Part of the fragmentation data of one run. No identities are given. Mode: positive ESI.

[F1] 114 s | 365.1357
dominant [50-100%]: 343.886	90.978	140.069	286.922	96.041
major [20-50%]: 90.060

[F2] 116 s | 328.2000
dominant [50-100%]: 89.060	283.174	207.124	133.086	136.076
major [20-50%]: 124.087	165.116	86.098	306.897	177.115	213.163
minor [5-20%]: 185.167	134.091	281.904	139.815	98.985	169.135	311.176
trace [0-5%]: 166.088	124.143

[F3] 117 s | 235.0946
dominant [50-100%]: 86.097	213.923
major [20-50%]: 235.094	183.912	201.923
minor [5-20%]: 99.987	231.937	117.999	177.057	203.941	206.982	219.936	212.968	84.961	207.056
trace [0-5%]: 177.093	90.978	229.997	136.010	211.987	163.029	179.108	113.965	88.023	99.982	84.956	193.932	193.132

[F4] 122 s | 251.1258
dominant [50-100%]: 251.125	228.913
major [20-50%]: 200.918	218.929	246.928	104.107
minor [5-20%]: 84.961	117.056	99.988	210.952	132.103	133.971	211.988	81.071	108.082	208.986	197.120	95.087
trace [0-5%]: 93.071	232.931	193.086	153.081	211.097	95.050	192.103

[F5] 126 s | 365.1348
dominant [50-100%]: 90.978	140.070
major [20-50%]: 343.888	239.065	114.035	296.037	255.047

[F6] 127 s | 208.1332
dominant [50-100%]: 84.960	149.060	184.969	208.136	203.938	143.999
major [20-50%]: 186.965	192.105	150.067	102.971
minor [5-20%]: 125.988	185.930	174.988	149.098	107.087	177.058	121.066	151.040	191.109	120.982	185.990	191.071	185.973	167.979	135.082
trace [0-5%]: 109.066	99.045	204.940

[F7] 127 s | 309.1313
dominant [50-100%]: 309.135
major [20-50%]: 277.109	286.936	175.077
minor [5-20%]: 281.903	204.079	207.037	143.076	89.931	120.123	133.049

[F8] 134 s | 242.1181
dominant [50-100%]: 105.035
major [20-50%]: 242.118
minor [5-20%]: 106.038
trace [0-5%]: 220.908	219.958	95.050	123.082	195.945

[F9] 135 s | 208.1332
dominant [50-100%]: 84.961	149.060	208.136	184.969	203.938	143.997
major [20-50%]: 186.968	150.065	192.105
minor [5-20%]: 185.931	125.988	102.972	174.988	151.041	168.078	107.050	177.056	120.982	121.066	191.072	105.071	185.989
trace [0-5%]: 191.109	162.009	93.071	95.050	95.087	123.082

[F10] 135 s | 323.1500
dominant [50-100%]: 323.147
minor [5-20%]: 265.054	221.099	265.087	224.942	220.090
trace [0-5%]: 84.961	209.250	311.772	94.863	81.981

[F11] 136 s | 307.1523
dominant [50-100%]: 307.156
trace [0-5%]: 291.127	289.147	304.204	213.114	141.863

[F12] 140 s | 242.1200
dominant [50-100%]: 105.034
major [20-50%]: 242.118
minor [5-20%]: 106.038	220.909	219.956
trace [0-5%]: 195.945	196.942	194.947	95.050

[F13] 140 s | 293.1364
dominant [50-100%]: 293.141
major [20-50%]: 228.917
minor [5-20%]: 246.926	90.978	159.118	277.218	86.894	107.087	277.145	275.130
trace [0-5%]: 251.128	224.903	247.263	137.999

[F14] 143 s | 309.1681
dominant [50-100%]: 309.172
minor [5-20%]: 175.078	291.160	286.931
trace [0-5%]: 251.130	219.104	147.082	292.167	294.769	183.036	153.874	165.091	157.066

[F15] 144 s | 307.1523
dominant [50-100%]: 307.156
minor [5-20%]: 291.161
trace [0-5%]: 251.128	249.114	95.051	289.109	268.295	256.955	99.046

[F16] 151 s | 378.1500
dominant [50-100%]: 194.084	212.094
major [20-50%]: 211.086	195.089
minor [5-20%]: 86.097	378.151	185.167	193.079	182.086	213.099

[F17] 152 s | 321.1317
dominant [50-100%]: 321.131
trace [0-5%]: 256.912	152.803

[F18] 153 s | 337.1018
dominant [50-100%]: 149.071
minor [5-20%]: 296.154	148.088	315.889	150.075	133.087	279.103
trace [0-5%]: 244.129	224.229

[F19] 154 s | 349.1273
dominant [50-100%]: 349.132
major [20-50%]: 229.143
minor [5-20%]: 89.061	90.978	133.087	230.150
trace [0-5%]: 120.082	227.914	86.099

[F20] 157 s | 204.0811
dominant [50-100%]: 204.081
major [20-50%]: 139.982
minor [5-20%]: 141.978	113.964	129.140	84.961	163.001	112.113
trace [0-5%]: 116.968	140.984	147.082	131.975	149.025	148.088	159.118	105.071	181.953	102.971	128.952	145.066	85.030	107.062	145.102	163.942	200.968

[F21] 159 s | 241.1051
dominant [50-100%]: 241.104	105.034
minor [5-20%]: 194.944	217.960
trace [0-5%]: 127.038	195.946	115.077	106.038

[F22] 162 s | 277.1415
dominant [50-100%]: 277.145	149.024
major [20-50%]: 213.926
minor [5-20%]: 80.949	254.914	219.060	272.924
trace [0-5%]: 95.087	231.935	235.171	214.927	219.104	90.977	255.912	201.924	261.151	260.144	89.968	86.097	101.062

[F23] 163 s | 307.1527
dominant [50-100%]: 307.151
minor [5-20%]: 245.069	263.080
trace [0-5%]: 227.061	289.144	291.163	201.131	131.087	123.082	121.066	188.841	103.008

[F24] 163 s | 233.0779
dominant [50-100%]: 233.081	84.960
major [20-50%]: 210.951	99.987	117.998	228.961	193.134	206.982	176.941
minor [5-20%]: 204.936	189.128	88.023	158.929	145.102	131.088	175.077	119.087	193.933	159.119	175.114	188.970	186.150	86.098	102.971	189.093	211.944	105.034
trace [0-5%]: 147.118

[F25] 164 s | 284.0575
dominant [50-100%]: 261.042
minor [5-20%]: 262.045	243.031	187.008	245.069	225.024	279.058
trace [0-5%]: 89.061	90.949

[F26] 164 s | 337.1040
dominant [50-100%]: 149.071
major [20-50%]: 296.155
minor [5-20%]: 95.087	320.108	177.056	222.078	153.853	285.886	222.050	136.827	257.915	275.932

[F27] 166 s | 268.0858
dominant [50-100%]: 245.070	263.080
major [20-50%]: 227.059
minor [5-20%]: 246.074	264.087	105.035	189.046	228.065	95.087	121.103	136.063	107.087
trace [0-5%]: 245.046	171.034

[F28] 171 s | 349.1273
dominant [50-100%]: 349.127
minor [5-20%]: 173.069
trace [0-5%]: 90.978	331.194	331.159	192.992	285.191	120.082	149.062	87.045

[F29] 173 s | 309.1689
dominant [50-100%]: 207.029	309.172
minor [5-20%]: 208.036	175.078	263.168	152.145	291.162	227.146	235.173	245.156
trace [0-5%]: 117.092	245.072	291.197	147.082	291.130

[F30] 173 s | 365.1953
dominant [50-100%]: 365.199
minor [5-20%]: 349.203	347.188	90.978
trace [0-5%]: 140.069	286.322	287.164	302.079	161.979	361.876

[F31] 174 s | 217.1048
dominant [50-100%]: 217.105
major [20-50%]: 194.943
minor [5-20%]: 198.185	172.954	212.953	195.946	106.088	157.028
trace [0-5%]: 88.077	172.135	156.177	199.192	200.204	190.966	100.077	166.948	158.031	154.943	176.935	155.072	105.035	80.949	84.961	159.118	195.929	203.145	95.087	173.083

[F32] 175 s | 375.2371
dominant [50-100%]: 375.236
minor [5-20%]: 151.039	201.066	137.061
trace [0-5%]: 203.072	304.210	236.926	189.093	85.942	128.015

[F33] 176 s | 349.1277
dominant [50-100%]: 349.127
minor [5-20%]: 173.071	90.978
trace [0-5%]: 333.209	331.193	149.061	322.932	328.661	127.113	173.882

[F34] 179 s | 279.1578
dominant [50-100%]: 279.162	149.024
major [20-50%]: 84.960	80.949
minor [5-20%]: 228.916	219.059	256.909	200.921	90.978	159.118	274.921	150.028	87.045	221.117	218.933	82.946	263.130	216.057	257.970	234.957	135.082	165.091	105.071
trace [0-5%]: 160.801	81.071	107.087	261.116	257.073

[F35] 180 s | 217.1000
dominant [50-100%]: 194.943
major [20-50%]: 172.954	157.028
minor [5-20%]: 189.094	195.944	212.953	159.119	193.949	154.944	198.152	172.135	174.070	201.094	159.082
trace [0-5%]: 203.145	145.103	131.087	166.948	81.071	135.118	161.098	173.084	133.102	176.934	126.129	106.088	190.965	107.087

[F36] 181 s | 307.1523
dominant [50-100%]: 307.156
minor [5-20%]: 113.061	291.199	107.087	120.082	121.102
trace [0-5%]: 175.114	122.840	109.066	183.119	125.061

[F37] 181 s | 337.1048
dominant [50-100%]: 337.104
minor [5-20%]: 149.071
trace [0-5%]: 296.153	319.194	297.079	107.087	166.056	320.236	136.968	95.086

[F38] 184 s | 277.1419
dominant [50-100%]: 277.145	149.023
major [20-50%]: 213.923	80.948
minor [5-20%]: 272.925	231.935	219.059	254.913	231.141
trace [0-5%]: 171.118	183.915	133.102	201.923	233.074	196.022	215.147	161.099	217.125	119.087	93.071	255.883	138.115	121.103

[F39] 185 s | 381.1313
dominant [50-100%]: 110.073	151.977	140.070	200.073	182.990	127.161

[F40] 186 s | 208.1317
dominant [50-100%]: 84.960	143.997
major [20-50%]: 149.060	102.972	125.986
minor [5-20%]: 184.969	150.066	203.941	186.968	120.981	162.008	192.105	165.116	149.071	191.108
trace [0-5%]: 174.987	149.098	121.066	121.103	163.114	105.071	93.071

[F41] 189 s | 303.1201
dominant [50-100%]: 303.125
major [20-50%]: 137.061
minor [5-20%]: 84.961
trace [0-5%]: 111.118	287.205	241.201	90.978	109.102	212.954	76.929	88.073	83.050

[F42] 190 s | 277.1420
dominant [50-100%]: 277.146	149.023	213.923
major [20-50%]: 80.949
minor [5-20%]: 219.061	254.913	231.936	87.045	123.082	182.800	236.942	235.172	93.071	231.176	272.923	233.072	121.102	81.071	149.097	215.146	119.087	259.172	84.961
trace [0-5%]: 97.066	273.927	219.192	221.156	270.060

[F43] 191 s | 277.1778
dominant [50-100%]: 231.174	123.082
major [20-50%]: 121.101	149.023	109.066	213.164	213.923	232.178	139.113	173.135
minor [5-20%]: 95.087	131.087	80.949	149.098	157.103	254.914	121.066	87.045	219.059	97.066	111.082	259.172	203.146	167.108	161.098	145.103
trace [0-5%]: 93.071	231.936

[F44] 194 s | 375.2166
dominant [50-100%]: 375.221
major [20-50%]: 357.203
minor [5-20%]: 137.061
trace [0-5%]: 358.209	250.944	150.916	341.174	224.035	119.087	91.941

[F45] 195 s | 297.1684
dominant [50-100%]: 233.153
major [20-50%]: 297.172	232.932	250.938
minor [5-20%]: 215.146	234.157	251.168	121.103	199.076	186.225	284.072	197.135	84.961	101.097	161.061	204.935	109.102	133.066	176.940
trace [0-5%]: 81.071	119.087	107.087	222.946	105.071	265.090	83.087	252.171	219.060

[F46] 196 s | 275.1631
dominant [50-100%]: 275.167
minor [5-20%]: 99.988	210.954	211.988	117.999	229.998	231.178	229.162	147.082	123.082	171.118	121.102	81.071	133.102	217.125
trace [0-5%]: 173.135	168.992	131.087	253.089	231.141	95.087	84.961	121.066	213.167	206.980	147.118	232.933	184.988

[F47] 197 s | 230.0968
dominant [50-100%]: 230.096
trace [0-5%]: 148.087	106.088	84.961	192.913	171.119	189.115	210.922	88.077	109.102

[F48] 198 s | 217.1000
dominant [50-100%]: 194.943
major [20-50%]: 172.953	157.028
minor [5-20%]: 119.087	190.966	212.956	154.944	172.135	195.945	203.145	159.118	81.071	189.093	193.950	155.071	121.103
trace [0-5%]: 126.129	145.102	171.118	176.935	199.152	93.071	105.071	84.961	173.083	195.087	158.032	177.021

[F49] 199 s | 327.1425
dominant [50-100%]: 213.074
major [20-50%]: 151.089	137.061	115.077	89.061	163.077
minor [5-20%]: 87.045	267.106	85.066	277.089	223.096	304.903	133.067	151.078	98.985	283.063	245.192	83.037	81.071	146.190

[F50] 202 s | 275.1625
dominant [50-100%]: 275.162
minor [5-20%]: 99.989	168.993	147.082	253.088	107.050
trace [0-5%]: 211.986	229.996	117.999	184.987	210.954	97.066	232.931	84.961	229.932	123.082	159.119	229.160	259.136	81.071	145.103	203.109	119.087	177.131	125.097	156.994	171.119	126.104

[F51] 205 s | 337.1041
dominant [50-100%]: 337.104
minor [5-20%]: 149.073	296.156
trace [0-5%]: 135.082	273.188	81.071	277.108	232.931	137.061	149.062	193.250	315.892	119.087	250.941	87.045	301.183	258.131	279.693	84.082

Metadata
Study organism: Homo sapiens
Mass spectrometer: Q Exactive
Preparation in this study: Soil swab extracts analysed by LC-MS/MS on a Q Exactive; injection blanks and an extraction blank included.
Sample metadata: health: post rupture; material: soil beneath corpse left hip; time: 8 days since placement; treatment: corpse decomposition; setting: pine forest
Project: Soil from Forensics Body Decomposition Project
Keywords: Corpse, Swab, Decomposition
